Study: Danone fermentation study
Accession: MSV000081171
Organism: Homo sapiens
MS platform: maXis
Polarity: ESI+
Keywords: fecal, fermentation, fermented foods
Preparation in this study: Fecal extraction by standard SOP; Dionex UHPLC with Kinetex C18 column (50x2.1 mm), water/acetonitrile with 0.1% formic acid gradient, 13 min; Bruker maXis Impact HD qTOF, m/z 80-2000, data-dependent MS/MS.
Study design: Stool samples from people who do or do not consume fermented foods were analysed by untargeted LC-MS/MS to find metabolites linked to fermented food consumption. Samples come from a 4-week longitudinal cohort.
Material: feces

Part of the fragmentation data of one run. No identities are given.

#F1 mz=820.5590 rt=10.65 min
(175.1349, 77); (200.1209, 88); (233.1724, 42); (306.2101, 37); (365.1302, 60); (438.2861, 52); (468.3090, 37); (563.3621, 38); (621.4251, 40); (785.4991, 47); (786.0251, 58); (802.8851, 57); (803.1799, 48); (803.2288, 82); (803.5496, 45); (816.6943, 47); (818.2391, 79); (818.5825, 100)

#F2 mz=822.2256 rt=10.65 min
(87.0439, 9); (158.9627, 4); (233.1779, 5); (258.1626, 5); (554.3655, 5); (787.1996, 4); (802.8887, 18); (803.2245, 16); (803.5536, 10); (803.8949, 9); (806.5369, 5); (818.5884, 6); (819.0727, 5); (819.2568, 7); (819.9067, 24); (820.2362, 33); (820.5645, 41); (822.2189, 100)

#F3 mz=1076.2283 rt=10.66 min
(87.0441, 8); (203.1298, 6); (255.1532, 7); (287.6862, 6); (318.2620, 6); (365.1411, 9); (398.9145, 5); (533.3391, 6); (534.3857, 5); (545.3718, 5); (611.4382, 5); (1047.2728, 6); (1052.7534, 6); (1053.2297, 6); (1073.2507, 17); (1073.7355, 16); (1074.2443, 17); (1076.2316, 100)

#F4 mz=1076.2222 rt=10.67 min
(87.0424, 13); (98.9683, 3); (206.1398, 3); (313.1547, 3); (634.4509, 3); (687.4527, 3); (823.5548, 3); (1006.6193, 3); (1047.7620, 3); (1052.7311, 6); (1053.7290, 4); (1054.2150, 3); (1071.7722, 3); (1073.2441, 9); (1073.4065, 3); (1073.7406, 19); (1074.2510, 19); (1076.2216, 100)

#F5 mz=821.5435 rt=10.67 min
(87.0431, 39); (175.1302, 31); (337.1109, 33); (467.3042, 26); (564.6079, 26); (669.5620, 27); (796.5532, 30); (802.8636, 48); (802.8956, 46); (803.2270, 98); (803.5565, 38); (806.2158, 29); (806.8823, 33); (817.6849, 30); (818.5595, 32); (818.9320, 35); (819.5908, 33); (819.8978, 100)

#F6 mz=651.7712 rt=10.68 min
(90.9761, 2); (157.1195, 2); (316.7108, 3); (332.2302, 2); (337.1051, 100); (338.1048, 13); (339.1132, 5); (366.1436, 2); (369.0242, 2); (611.0076, 2); (647.4262, 3); (648.1218, 2); (648.4313, 6); (648.7819, 5); (649.4221, 4); (651.7684, 11)

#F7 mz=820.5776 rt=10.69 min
(87.0428, 31); (117.0913, 35); (175.1373, 54); (186.1282, 33); (200.1273, 25); (233.1756, 25); (563.3837, 22); (757.5193, 27); (802.8816, 34); (803.2213, 90); (803.5630, 46); (814.5635, 24); (816.5385, 32); (817.0610, 25); (817.5472, 28); (818.5543, 29); (818.5920, 38); (820.5764, 100)

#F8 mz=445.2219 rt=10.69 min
(101.0714, 22); (123.0014, 15); (175.0363, 31); (176.0692, 17); (192.0229, 18); (202.9695, 14); (208.8948, 21); (259.0320, 17); (315.0932, 36); (321.0555, 16); (333.1194, 22); (342.1982, 14); (343.1894, 14); (377.2736, 18); (399.2295, 29); (443.1716, 15); (443.2423, 23); (443.3345, 100)

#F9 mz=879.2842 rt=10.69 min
(87.0448, 100); (214.1335, 24); (365.1355, 22); (432.8084, 34); (612.4161, 24); (696.8372, 34); (786.9480, 22); (821.5538, 24); (822.5598, 40); (843.5453, 32); (849.1615, 23); (864.5748, 32); (876.1243, 23); (876.5603, 34); (876.6223, 41); (876.8809, 26); (876.9611, 49); (877.6533, 26)

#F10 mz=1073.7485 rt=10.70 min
(81.0315, 12); (87.0443, 55); (145.0927, 23); (175.1396, 13); (417.2443, 12); (589.3616, 12); (769.9272, 12); (784.8716, 18); (902.5714, 12); (997.4972, 11); (1001.1980, 15); (1026.1792, 12); (1053.2052, 29); (1053.7015, 13); (1054.2317, 15); (1068.8564, 13); (1070.7886, 17); (1073.7394, 100)

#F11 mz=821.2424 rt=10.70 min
(87.0440, 94); (99.0793, 40); (117.0911, 51); (157.0998, 32); (175.1314, 30); (203.1277, 31); (229.1412, 32); (554.3801, 31); (568.3591, 29); (583.9140, 34); (802.8968, 100); (803.2244, 99); (803.5535, 74); (818.5556, 41); (818.9290, 54); (819.0214, 36); (819.6146, 35); (821.2406, 40)

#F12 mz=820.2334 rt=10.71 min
(87.0440, 48); (88.0475, 28); (325.2134, 29); (374.2840, 32); (383.2658, 26); (583.3968, 37); (737.5037, 28); (777.5438, 27); (795.5261, 26); (802.9026, 45); (803.2378, 35); (816.0444, 43); (816.5692, 100); (817.0640, 33); (817.2238, 36); (817.6495, 27); (818.5819, 44); (820.2344, 89)

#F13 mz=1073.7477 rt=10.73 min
(87.0433, 56); (200.1234, 11); (287.1874, 13); (435.3025, 11); (488.8716, 13); (854.6393, 11); (910.6516, 13); (939.6479, 10); (965.5648, 10); (989.1564, 21); (998.6957, 12); (1052.7578, 13); (1053.2317, 18); (1053.7279, 26); (1053.7819, 12); (1054.2548, 19); (1071.3170, 13); (1073.7490, 100)

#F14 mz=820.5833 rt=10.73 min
(81.0296, 36); (87.0424, 36); (99.0833, 34); (258.1700, 38); (344.8961, 36); (380.2604, 34); (447.2932, 35); (466.8126, 51); (795.5427, 46); (802.8929, 42); (803.2272, 67); (806.5421, 64); (814.9236, 37); (816.5660, 100); (818.0876, 43); (818.2535, 47); (818.5712, 77); (818.9025, 82)

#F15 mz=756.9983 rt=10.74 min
(158.9584, 11); (235.0936, 7); (280.1601, 8); (316.1968, 8); (365.1313, 8); (389.2153, 8); (401.2285, 8); (416.9073, 8); (533.3394, 8); (553.8308, 7); (660.4542, 9); (726.5784, 12); (754.0121, 12); (754.1812, 8); (754.5203, 21); (754.8563, 11); (755.0432, 20); (756.9955, 100)

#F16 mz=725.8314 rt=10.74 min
(81.0311, 5); (87.0441, 15); (99.0797, 4); (117.0896, 8); (186.1265, 6); (200.1228, 6); (215.1462, 4); (247.8299, 4); (685.4355, 27); (686.4376, 9); (687.4418, 5); (722.5032, 5); (723.1639, 13); (723.4994, 19); (723.8306, 13); (724.1678, 15); (724.2506, 4); (725.8288, 100)

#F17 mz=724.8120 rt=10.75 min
(81.0318, 14); (87.0436, 13); (117.0911, 6); (175.1321, 9); (229.1439, 5); (233.1718, 6); (258.1653, 4); (267.1785, 5); (302.2073, 6); (316.2057, 5); (447.2944, 5); (685.4371, 27); (686.4339, 17); (706.1348, 5); (721.5060, 7); (722.5089, 5); (723.1520, 19); (724.8165, 100)

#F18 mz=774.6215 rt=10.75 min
(99.0795, 12); (131.0349, 7); (158.9579, 12); (309.1343, 10); (337.1038, 8); (445.0220, 8); (621.4029, 8); (628.1573, 8); (704.5070, 8); (706.6273, 100); (707.6367, 63); (708.6428, 9); (725.1301, 18); (725.4946, 15); (753.1890, 9); (770.6462, 8); (771.7608, 8); (773.0148, 8)

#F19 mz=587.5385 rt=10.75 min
(158.9582, 45); (161.0629, 52); (184.8907, 40); (195.1182, 46); (198.1206, 35); (206.1458, 55); (218.0547, 38); (294.9458, 34); (337.1008, 95); (353.0769, 35); (454.8562, 32); (469.2818, 35); (495.4019, 40); (519.4493, 35); (522.9430, 34); (585.0691, 51); (585.3979, 100); (585.5275, 94)

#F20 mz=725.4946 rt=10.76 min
(81.0300, 3); (81.0727, 2); (87.0441, 12); (117.0909, 4); (186.1268, 4); (200.1194, 3); (233.1768, 3); (371.2371, 2); (467.8198, 2); (505.3231, 2); (685.4330, 15); (686.4431, 6); (706.1507, 2); (719.4797, 2); (723.1623, 14); (723.4949, 18); (723.8344, 13); (725.4905, 100)

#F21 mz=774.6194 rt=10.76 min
(115.0768, 18); (226.9494, 23); (271.1577, 11); (355.2343, 13); (415.2434, 9); (430.2751, 10); (636.9774, 9); (706.6276, 100); (707.6224, 28); (708.6461, 18); (719.0972, 10); (724.1407, 9); (742.5176, 9); (767.5399, 11); (770.5024, 10); (771.0734, 10); (771.5099, 11); (771.6371, 10)

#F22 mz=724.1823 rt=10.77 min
(81.0298, 32); (87.0449, 21); (117.0904, 19); (200.1284, 17); (203.1273, 21); (244.1674, 17); (247.8369, 19); (267.1819, 18); (302.2115, 12); (409.2578, 13); (447.2889, 13); (626.4247, 13); (680.4630, 12); (685.4348, 100); (686.4435, 43); (721.5009, 33); (722.5045, 23); (724.1844, 34)

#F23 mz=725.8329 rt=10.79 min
(81.0311, 3); (87.0433, 6); (101.0964, 3); (117.0907, 4); (175.1328, 6); (186.1229, 4); (247.8325, 3); (267.1747, 3); (305.8738, 4); (409.7668, 3); (441.3076, 3); (685.4346, 12); (686.4340, 5); (723.1601, 13); (723.5024, 10); (723.8365, 11); (724.1776, 11); (725.8312, 100)

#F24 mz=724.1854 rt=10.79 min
(87.0437, 62); (99.0821, 15); (117.0940, 30); (175.1299, 18); (258.1636, 28); (371.2358, 14); (438.2831, 17); (505.3318, 16); (553.3662, 16); (563.3676, 17); (685.4416, 100); (686.4426, 39); (709.7946, 19); (718.5120, 28); (718.8363, 14); (721.5051, 22); (722.1710, 15); (722.5157, 16)

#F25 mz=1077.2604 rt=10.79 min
(117.0895, 6); (177.1144, 4); (200.1203, 4); (255.1480, 3); (583.3517, 4); (680.4376, 4); (777.0170, 4); (828.8137, 4); (1028.4720, 4); (1052.7112, 6); (1053.2151, 4); (1073.2345, 6); (1073.6774, 4); (1073.7584, 14); (1074.2704, 25); (1074.7600, 13); (1075.7296, 65); (1077.2463, 100)

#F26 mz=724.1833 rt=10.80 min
(81.0302, 63); (87.0449, 77); (175.1373, 35); (200.1288, 32); (267.1817, 25); (387.2335, 25); (429.2914, 25); (447.2925, 35); (467.3084, 28); (496.3219, 28); (545.3787, 27); (621.4157, 35); (685.4405, 100); (686.4402, 52); (721.8359, 39); (722.1954, 27); (722.5208, 29); (724.1807, 53)

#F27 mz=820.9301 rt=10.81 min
(99.0778, 61); (175.1330, 100); (200.1234, 78); (233.1908, 71); (273.1879, 54); (287.1808, 53); (331.2234, 51); (351.2358, 83); (380.7484, 68); (447.2955, 50); (467.3159, 66); (496.3170, 88); (505.3347, 57); (615.5785, 56); (619.3969, 56); (787.5476, 59); (795.5363, 67); (816.8668, 57)

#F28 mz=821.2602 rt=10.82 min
(87.0434, 60); (157.1007, 34); (200.1228, 52); (273.1911, 33); (409.2753, 41); (447.2925, 52); (461.3163, 30); (563.3831, 39); (621.4169, 32); (679.4567, 45); (728.0030, 30); (786.5440, 50); (802.8792, 42); (803.2370, 39); (806.5627, 39); (819.2687, 31); (819.6083, 41); (821.2635, 100)

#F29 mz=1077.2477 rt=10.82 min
(115.0723, 5); (117.0954, 5); (226.9629, 6); (233.1779, 5); (564.3970, 5); (649.4073, 5); (795.5469, 6); (796.5398, 4); (803.2167, 6); (971.6688, 5); (1053.2295, 5); (1073.2855, 8); (1073.7677, 5); (1074.2463, 5); (1074.7708, 5); (1075.3085, 6); (1075.7279, 41); (1077.2518, 100)

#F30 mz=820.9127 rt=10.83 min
(81.0343, 27); (117.0901, 20); (157.1017, 18); (158.9669, 21); (175.1347, 23); (337.1080, 23); (389.2559, 17); (467.3156, 24); (496.3382, 27); (615.5818, 30); (621.4138, 22); (679.4016, 17); (795.5569, 24); (803.2275, 21); (818.2509, 25); (818.9261, 29); (819.0555, 25); (820.9149, 100)
